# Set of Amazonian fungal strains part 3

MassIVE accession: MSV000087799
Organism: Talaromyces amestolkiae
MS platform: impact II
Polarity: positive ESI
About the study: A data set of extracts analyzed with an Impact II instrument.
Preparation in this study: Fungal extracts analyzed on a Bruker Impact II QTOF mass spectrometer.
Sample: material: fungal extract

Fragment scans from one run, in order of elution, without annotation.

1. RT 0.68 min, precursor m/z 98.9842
major (>10%) at m/z 62.9643, 80.9728, 98.9842.
minor (<10%) at m/z 53.9095.

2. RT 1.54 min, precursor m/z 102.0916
major (>10%) at m/z 100.0748, 102.0914.
minor (<10%) at m/z 46.4019, 78.8435, 82.6560, 83.8545, 87.3464, 92.3061.

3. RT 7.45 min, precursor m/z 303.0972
major (>10%) at m/z 74.9338, 79.0546, 88.0778, 90.0475, 91.0549, 94.0288, 131.0039, 132.0400, 133.0175, 146.0606, 153.0696, 157.1331, 166.9814, 167.1072, 197.0943, 202.2160, 242.2473, 286.0733.
